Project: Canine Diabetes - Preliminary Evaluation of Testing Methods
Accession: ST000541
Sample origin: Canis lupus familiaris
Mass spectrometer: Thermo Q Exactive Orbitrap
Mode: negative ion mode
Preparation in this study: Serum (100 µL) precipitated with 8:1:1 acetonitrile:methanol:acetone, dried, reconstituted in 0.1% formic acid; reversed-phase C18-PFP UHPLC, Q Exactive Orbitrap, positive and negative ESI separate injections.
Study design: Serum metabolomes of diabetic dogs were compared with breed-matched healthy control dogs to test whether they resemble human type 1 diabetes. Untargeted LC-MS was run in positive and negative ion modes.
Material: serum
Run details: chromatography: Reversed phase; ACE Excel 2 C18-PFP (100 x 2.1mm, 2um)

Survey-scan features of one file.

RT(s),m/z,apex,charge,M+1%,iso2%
44,140.0023,1.1e5,-,-,-
44,365.0897,5.6e5,-,-,-
44,217.3627,5.0e5,-,-,-
44,383.0998,4.8e5,-,-,-
44,183.0068,4.8e5,-,-,-
45,205.0520,5.8e5,-,-,-
45,167.9973,5.7e5,-,-,-
45,187.0375,5.4e5,-,-,-
45,162.0407,5.1e5,-,-,-
45,150.0229,3.1e5,-,-,-
45,166.0436,3.0e5,-,-,-
45,198.0251,2.3e5,-,-,-
45,347.0787,2.2e5,-,-,-
45,339.1101,2.1e5,-,-,-
45,256.9660,2.1e5,-,-,-
45,154.0274,2.0e5,-,-,-
45,230.9839,1.1e5,-,-,-
45,115.0399,1.0e5,-,-,-
45,352.0938,3.2e5,-,-,-
45,381.0847,3.2e5,-,-,-
45,409.0802,2.9e5,-,-,-
45,279.0410,2.6e5,-,-,-
45,168.9812,1.9e5,-,-,-
45,233.0239,1.9e5,-,-,-
45,547.1691,5.6e5,-,-,-
45,306.0993,4.5e5,-,-,-
45,251.0407,4.4e5,-,-,-
45,554.1590,3.2e5,-,-,-
45,410.0990,2.9e5,-,-,-
45,447.0322,2.0e5,-,-,-
45,397.0797,9.2e4,-,-,-
45,273.0047,8.1e4,-,-,-
45,240.0330,5.3e5,-,-,-
45,152.9956,4.1e5,-,-,-
45,403.0820,3.8e5,-,-,-
45,216.9406,2.7e5,-,-,-
45,166.0277,2.7e5,-,-,-
45,94.9804,2.6e5,-,-,-
45,449.0302,2.6e5,-,-,-
45,274.0247,2.4e5,-,-,-
45,247.0405,1.5e5,-,-,-
45,125.9907,1.3e5,-,-,-
45,309.0990,8.6e4,-,-,-
45,405.0803,8.6e4,-,-,-
45,242.0794,6.1e5,-,-,-
45,242.0510,4.4e5,-,-,-
45,140.9862,3.9e5,-,-,-
45,457.1011,3.7e5,-,-,-
45,126.9222,3.6e5,-,-,-
45,313.0413,2.4e5,-,-,-
45,205.0833,2.3e5,-,-,-
45,293.0316,2.2e5,-,-,-
45,465.0874,2.2e5,-,-,-
45,84.9507,2.1e5,-,-,-
45,320.0481,1.6e5,-,-,-
45,204.0569,1.5e5,-,-,-
45,138.9707,6.2e5,-,-,-
45,213.0077,4.4e5,-,-,-
45,156.8954,4.4e5,-,-,-
45,379.0681,4.0e5,-,-,-
45,321.0438,3.7e5,-,-,-
45,350.0774,2.2e5,-,-,-
45,144.8695,2.1e5,-,-,-
45,263.0194,2.0e5,-,-,-
45,130.0509,1.5e5,-,-,-
45,350.0305,1.5e5,-,-,-
46,262.0731,5.6e5,-,-,-
46,114.9842,3.5e5,-,-,-
46,511.1286,2.8e5,-,-,-
46,321.0634,2.7e5,-,-,-
46,249.0421,2.7e5,-,-,-
46,288.0527,2.5e5,-,-,-
46,261.0768,2.2e5,-,-,-
46,343.0898,1.7e5,-,-,-
46,275.0918,1.7e5,-,-,-
46,225.9864,1.6e5,-,-,-
46,187.1200,1.6e5,-,-,-
46,354.0929,1.3e5,-,-,-
46,305.0689,1.1e5,-,-,-
46,212.8400,1.1e5,-,-,-
46,256.0597,3.5e5,-,-,-
46,247.0262,2.9e5,-,-,-
46,265.0739,2.3e5,-,-,-
46,176.0051,2.2e5,-,-,-
46,203.9833,2.0e5,-,-,-
46,503.1430,2.0e5,-,-,-
46,303.0022,1.8e5,-,-,-
46,235.0267,1.6e5,-,-,-
46,299.0701,1.5e5,-,-,-
46,157.0271,1.4e5,-,-,-
46,176.8172,1.2e5,-,-,-
46,222.7651,1.0e5,-,-,-
46,344.1020,5.7e5,1,22,-
46,307.0473,5.1e5,1,19,-
46,297.0732,4.5e5,-,-,-
46,161.0264,2.4e5,-,-,-
46,250.0932,2.1e5,-,-,-
46,146.8667,1.8e5,-,-,-
46,335.0427,1.6e5,-,-,-
46,337.0582,1.5e5,-,-,-
46,263.0576,1.5e5,-,-,-
46,308.0674,1.5e5,-,-,-
46,335.0235,1.5e5,-,-,-
46,170.9967,1.2e5,-,-,-
46,307.0850,1.1e5,-,-,-
46,223.0959,1.1e5,-,-,-
46,162.0094,1.1e5,-,-,-
46,309.0636,5.3e5,-,-,-
46,307.1149,3.8e5,-,-,-
46,171.0412,2.9e5,-,-,-
46,234.0661,2.9e5,-,-,-
46,206.0016,2.3e5,-,-,-
46,244.0267,2.0e5,-,-,-
46,157.0618,2.0e5,-,-,-
46,117.0363,1.6e5,-,-,-
46,167.0127,1.5e5,-,-,-
46,301.0032,1.2e5,-,-,-
46,214.7001,1.1e5,-,-,-
46,158.8924,1.0e5,-,-,-
46,166.0344,5.8e5,-,-,-
46,256.0126,5.4e5,-,-,-
46,254.0143,5.2e5,-,-,-
46,166.0178,3.3e5,-,-,-
46,187.0189,2.6e5,-,-,-
46,280.1036,2.0e5,-,-,-
46,252.0659,2.0e5,-,-,-
46,339.0735,1.8e5,-,-,-
46,279.9558,1.5e5,-,-,-
46,306.0510,1.4e5,-,-,-
46,280.0309,1.2e5,-,-,-
46,311.0732,1.1e5,-,-,-
46,251.0213,1.1e5,-,-,-
47,216.9537,6.2e5,-,-,-
47,214.9559,6.1e5,-,-,-
47,290.0058,4.9e5,-,-,-
47,116.0464,3.5e5,-,-,-
47,204.9052,1.3e5,-,-,-
47,283.9676,1.0e5,-,-,-
47,344.0241,9.5e4,-,-,-
47,182.9971,8.8e4,-,-,-
47,273.9388,8.1e4,-,-,-
47,175.0851,2.0e5,-,-,-
47,172.0729,1.8e5,-,-,-
47,140.8722,1.7e5,-,-,-
47,333.0593,1.6e5,-,-,-
47,218.0781,1.4e5,-,-,-
47,154.0202,1.2e5,-,-,-
47,347.9636,1.1e5,-,-,-
47,429.1244,9.9e4,-,-,-
47,252.9435,9.9e4,-,-,-
47,258.0229,9.6e4,-,-,-
47,164.8359,4.6e5,-,-,-
47,292.0027,3.1e5,-,-,-
47,286.0661,3.1e5,-,-,-
47,377.0852,2.0e5,-,-,-
47,346.0905,1.8e5,-,-,-
47,250.9470,1.6e5,-,-,-
47,84.0086,1.3e5,-,-,-
47,332.1077,1.3e5,-,-,-
47,206.9023,1.1e5,-,-,-
47,349.9613,9.4e4,-,-,-
47,78.9854,9.2e4,-,-,-
47,158.8467,8.9e4,-,-,-
47,220.9833,8.2e4,-,-,-
47,262.9423,8.2e4,-,-,-
47,308.1170,7.6e4,-,-,-
47,264.0837,5.2e5,-,-,-
47,193.8156,3.2e5,-,-,-
47,196.0285,2.7e5,-,-,-
47,293.0493,1.9e5,-,-,-
47,196.8424,1.8e5,-,-,-
47,349.1837,1.6e5,-,-,-
47,310.1256,1.5e5,-,-,-
47,198.8397,1.0e5,-,-,-
47,201.8019,6.1e5,-,-,-
47,71.0131,3.9e5,-,-,-
47,154.9189,2.9e5,-,-,-
47,89.0098,2.1e5,-,-,-
47,74.9612,1.9e5,-,-,-
47,197.0127,1.5e5,-,-,-
47,190.8962,1.2e5,-,-,-
47,253.0493,1.1e5,-,-,-
47,118.9519,1.1e5,-,-,-
47,196.8110,1.1e5,-,-,-
47,241.7578,9.2e4,-,-,-
47,379.0829,8.0e4,-,-,-
48,72.9925,6.4e5,-,-,-
48,247.0070,5.8e5,-,-,-
48,148.9437,5.7e5,-,-,-
48,238.9603,1.5e5,-,-,-
48,313.0231,1.3e5,-,-,-
48,76.9584,7.8e4,-,-,-
48,266.9809,4.9e5,1,7,-
48,308.0987,3.8e5,-,-,-
48,166.0287,3.6e5,-,-,-
48,293.0741,2.3e5,-,-,-
48,112.0153,1.7e5,-,-,-
48,156.0294,1.6e5,-,-,-
48,236.9631,1.3e5,-,-,-
48,485.1304,1.2e5,-,-,-
